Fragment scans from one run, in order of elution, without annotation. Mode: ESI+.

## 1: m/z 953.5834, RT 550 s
- m/z 953.5837 I 999
- m/z 259.2039 I 32
- m/z 697.3442 I 30
- m/z 951.5665 I 25
- m/z 659.3618 I 23
- m/z 260.2097 I 22
- m/z 184.0721 I 15
- m/z 335.2581 I 15
- m/z 893.4880 I 13
- m/z 613.4944 I 12
- m/z 774.4666 I 12
- m/z 333.2420 I 12
- m/z 589.4788 I 12

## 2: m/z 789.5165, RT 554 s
- m/z 184.0734 I 999
- m/z 219.1743 I 305
- m/z 335.2585 I 225
- m/z 609.4515 I 157
- m/z 275.1999 I 104
- m/z 610.4538 I 88
- m/z 349.2375 I 82
- m/z 185.0755 I 64
- m/z 336.2614 I 56
- m/z 220.1779 I 45

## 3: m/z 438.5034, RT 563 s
- m/z 438.5039 I 999

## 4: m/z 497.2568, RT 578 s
- m/z 494.5638 I 999
- m/z 495.5701 I 347
- m/z 480.4201 I 100
- m/z 189.0011 I 50

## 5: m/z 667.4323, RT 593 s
- m/z 329.1135 I 999
- m/z 357.1077 I 902
- m/z 389.1335 I 765
- m/z 358.1121 I 225
- m/z 390.1388 I 200
- m/z 311.1081 I 138
- m/z 330.1145 I 137
- m/z 313.1183 I 78
- m/z 339.0980 I 77
- m/z 283.1087 I 54
- m/z 273.1247 I 51
- m/z 301.1175 I 51
- m/z 371.1246 I 42

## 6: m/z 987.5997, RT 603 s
- m/z 987.6016 I 999
- m/z 681.3484 I 44
- m/z 336.2613 I 16
- m/z 709.3674 I 12
- m/z 643.5189 I 11
- m/z 335.2576 I 10

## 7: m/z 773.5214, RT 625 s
- m/z 773.5171 I 999
- m/z 184.0737 I 803
- m/z 495.2960 I 110
- m/z 519.2954 I 85
- m/z 629.5450 I 39

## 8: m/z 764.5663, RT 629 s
- m/z 764.5647 I 999
- m/z 184.0739 I 122
- m/z 327.2894 I 33
- m/z 335.2585 I 28
- m/z 261.2199 I 24
- m/z 185.0773 I 21
- m/z 195.0048 I 17
- m/z 239.2359 I 13
- m/z 761.5828 I 10
- m/z 328.2962 I 9
- m/z 627.5380 I 9
- m/z 81.0690 I 8
- m/z 762.5818 I 8
- m/z 149.1331 I 7

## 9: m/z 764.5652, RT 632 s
- m/z 764.5654 I 999
- m/z 184.0745 I 56
- m/z 262.2525 I 22
- m/z 195.0041 I 12
- m/z 185.0712 I 10
- m/z 761.5767 I 8
- m/z 280.2591 I 6
- m/z 575.4953 I 5
- m/z 570.5244 I 5

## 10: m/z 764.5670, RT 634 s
- m/z 764.5651 I 999
- m/z 184.0733 I 811
- m/z 761.5097 I 140
- m/z 195.0017 I 99
- m/z 761.5921 I 79
- m/z 262.2508 I 76
- m/z 762.5181 I 75
- m/z 575.5156 I 58
- m/z 185.0749 I 43

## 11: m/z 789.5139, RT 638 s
- m/z 789.5131 I 999
- m/z 184.0735 I 344
- m/z 787.5350 I 130
- m/z 533.2709 I 101
- m/z 511.2877 I 87
- m/z 613.4820 I 48
- m/z 534.2788 I 34
- m/z 335.2599 I 23
- m/z 614.4813 I 22
- m/z 617.5195 I 22
- m/z 185.0746 I 22
- m/z 337.2722 I 22
- m/z 512.2904 I 15
- m/z 519.2933 I 15

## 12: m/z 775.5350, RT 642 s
- m/z 775.5330 I 999
- m/z 184.0729 I 770
- m/z 185.0787 I 67
- m/z 335.2641 I 37

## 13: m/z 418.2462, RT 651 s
- m/z 151.0755 I 999
- m/z 416.3647 I 257
- m/z 150.0671 I 196
- m/z 191.1066 I 156
- m/z 152.0805 I 143

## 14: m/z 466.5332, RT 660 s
- m/z 466.5352 I 999

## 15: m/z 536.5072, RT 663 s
- m/z 262.2525 I 999
- m/z 263.2566 I 192
- m/z 250.2523 I 168
- m/z 280.2624 I 162
- m/z 282.2782 I 122
- m/z 203.0538 I 70
- m/z 426.7979 I 63
- m/z 381.7952 I 62
- m/z 256.2637 I 60
- m/z 336.8022 I 51
- m/z 496.3734 I 43

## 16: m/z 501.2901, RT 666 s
- m/z 499.3979 I 999
- m/z 482.4375 I 46
- m/z 499.3051 I 40

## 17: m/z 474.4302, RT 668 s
- m/z 456.4208 I 999
- m/z 457.4242 I 484
- m/z 106.0661 I 269
- m/z 458.4273 I 45
- m/z 471.3622 I 43

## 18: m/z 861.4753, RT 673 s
- m/z 861.4766 I 999
- m/z 583.2516 I 65
- m/z 605.2390 I 43
- m/z 606.2391 I 18
- m/z 607.2448 I 13
- m/z 270.9837 I 12
- m/z 573.4879 I 11
- m/z 599.4977 I 10
- m/z 301.2131 I 9
- m/z 490.1565 I 9
- m/z 329.0287 I 9

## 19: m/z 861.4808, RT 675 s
- m/z 861.4766 I 999
- m/z 583.2512 I 73
- m/z 605.2390 I 64
- m/z 606.2418 I 19
- m/z 584.2580 I 14
- m/z 301.2109 I 10
- m/z 859.4745 I 9
- m/z 607.2341 I 8

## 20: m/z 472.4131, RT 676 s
- m/z 106.0653 I 999
- m/z 469.3836 I 153
- m/z 470.3885 I 86
- m/z 107.0688 I 69

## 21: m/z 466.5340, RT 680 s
- m/z 466.5341 I 999

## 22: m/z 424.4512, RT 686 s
- m/z 424.4521 I 999
- m/z 200.2005 I 40

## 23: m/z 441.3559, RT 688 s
- m/z 441.3547 I 999
- m/z 438.4980 I 52
- m/z 133.9745 I 39

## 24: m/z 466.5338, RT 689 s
- m/z 466.5342 I 999
- m/z 466.4764 I 50

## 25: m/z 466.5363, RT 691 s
- m/z 466.5355 I 999

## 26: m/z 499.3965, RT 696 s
- m/z 499.3986 I 999
- m/z 496.5730 I 65

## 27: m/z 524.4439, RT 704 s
- m/z 524.4464 I 999
- m/z 522.5989 I 433
- m/z 510.4653 I 288
- m/z 106.0666 I 125

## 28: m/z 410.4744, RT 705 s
- m/z 410.4721 I 999
- m/z 186.2226 I 20

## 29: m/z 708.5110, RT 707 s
- m/z 607.3914 I 999
- m/z 663.4553 I 879
- m/z 551.3267 I 878
- m/z 495.2658 I 670
- m/z 608.3942 I 514
- m/z 664.4580 I 462
- m/z 552.3323 I 344
- m/z 496.2717 I 222
- m/z 553.3340 I 88
- m/z 665.4602 I 86
- m/z 439.2031 I 77
- m/z 609.3972 I 73
- m/z 708.5172 I 40

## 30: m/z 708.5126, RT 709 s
- m/z 607.3931 I 999
- m/z 551.3301 I 921
- m/z 663.4534 I 839
- m/z 495.2663 I 655
- m/z 664.4584 I 447
- m/z 608.3951 I 441
- m/z 552.3336 I 321
- m/z 496.2706 I 205
- m/z 439.2034 I 109
- m/z 665.4579 I 89
- m/z 609.4000 I 58
- m/z 553.3309 I 48

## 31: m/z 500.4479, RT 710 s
- m/z 106.0661 I 999
- m/z 107.0683 I 54

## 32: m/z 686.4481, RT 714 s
- m/z 686.4475 I 999
- m/z 671.1128 I 76
- m/z 452.2904 I 55
- m/z 671.4459 I 46
- m/z 670.7874 I 44

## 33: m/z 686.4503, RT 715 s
- m/z 686.4513 I 999
- m/z 481.3100 I 68
- m/z 683.4284 I 58
- m/z 671.1212 I 46
- m/z 670.7811 I 42

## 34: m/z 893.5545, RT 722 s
- m/z 539.2432 I 999
- m/z 540.2454 I 385
- m/z 615.2607 I 341
- m/z 893.5546 I 329
- m/z 616.2636 I 97
- m/z 541.2479 I 59
- m/z 614.2482 I 44

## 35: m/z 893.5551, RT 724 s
- m/z 539.2429 I 999
- m/z 893.5568 I 403
- m/z 540.2449 I 370
- m/z 615.2570 I 280
- m/z 616.2628 I 115
- m/z 541.2518 I 73
- m/z 583.2321 I 49

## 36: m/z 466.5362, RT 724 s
- m/z 466.5358 I 999
- m/z 466.4576 I 46

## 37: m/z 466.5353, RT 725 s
- m/z 466.5361 I 999
- m/z 242.2844 I 38

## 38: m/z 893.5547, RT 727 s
- m/z 539.2433 I 999
- m/z 893.5553 I 385
- m/z 540.2456 I 344
- m/z 615.2590 I 297
- m/z 616.2629 I 125
- m/z 541.2479 I 69
- m/z 583.2332 I 45

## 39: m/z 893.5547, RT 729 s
- m/z 539.2422 I 999
- m/z 893.5552 I 410
- m/z 540.2455 I 348
- m/z 615.2582 I 281
- m/z 616.2608 I 106
- m/z 541.2488 I 57

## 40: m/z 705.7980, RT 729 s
- m/z 705.7993 I 999
- m/z 690.4869 I 74

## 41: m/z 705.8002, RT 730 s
- m/z 705.7991 I 999
- m/z 690.4746 I 60
- m/z 568.3685 I 53
- m/z 691.1325 I 53
- m/z 703.5983 I 47
- m/z 394.2401 I 45
- m/z 690.1486 I 44

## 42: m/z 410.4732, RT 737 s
- m/z 410.4727 I 999

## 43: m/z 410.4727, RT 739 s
- m/z 410.4720 I 999
- m/z 410.4106 I 79

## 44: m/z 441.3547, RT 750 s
- m/z 441.3550 I 999
- m/z 438.5053 I 308
- m/z 439.5042 I 107
- m/z 134.9999 I 37

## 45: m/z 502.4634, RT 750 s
- m/z 106.0653 I 999
- m/z 499.3992 I 506
- m/z 500.4007 I 221
- m/z 107.0681 I 66

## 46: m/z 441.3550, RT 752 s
- m/z 441.3568 I 999
- m/z 438.5021 I 342
- m/z 439.5082 I 211
- m/z 135.0025 I 34

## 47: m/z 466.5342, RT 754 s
- m/z 466.5362 I 999

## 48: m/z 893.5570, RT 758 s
- m/z 539.2446 I 999
- m/z 893.5588 I 766
- m/z 615.2587 I 509
- m/z 540.2453 I 377
- m/z 616.2621 I 210
- m/z 617.2634 I 75
- m/z 541.2479 I 70
- m/z 583.2299 I 59

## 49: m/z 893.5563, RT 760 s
- m/z 539.2421 I 999
- m/z 893.5564 I 762
- m/z 615.2590 I 579
- m/z 540.2464 I 347
- m/z 616.2609 I 246
- m/z 541.2501 I 76
- m/z 614.2490 I 58
- m/z 583.2333 I 55

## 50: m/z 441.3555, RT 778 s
- m/z 441.3551 I 999
- m/z 438.5042 I 806
- m/z 439.5082 I 456
- m/z 439.3352 I 48

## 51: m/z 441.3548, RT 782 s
- m/z 441.3549 I 999
- m/z 438.5063 I 646
- m/z 439.5057 I 453

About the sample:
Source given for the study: food metagenome
MS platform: maXis
Study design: A broad survey of food and beverage samples (plant, animal, fungal, complex foods and drinks) profiled by untargeted LC-MS/MS after a standard ethanol extraction. The design is a reference catalogue of many food types rather than a controlled intervention.
Setting: solid material, frozen
Extract: ethanol-water (19:1)
Material: Tea_leaf_green
Method: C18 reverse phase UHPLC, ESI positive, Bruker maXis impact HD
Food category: food_source_plant
Study: GFOP - Food - Beverage - Data set 1
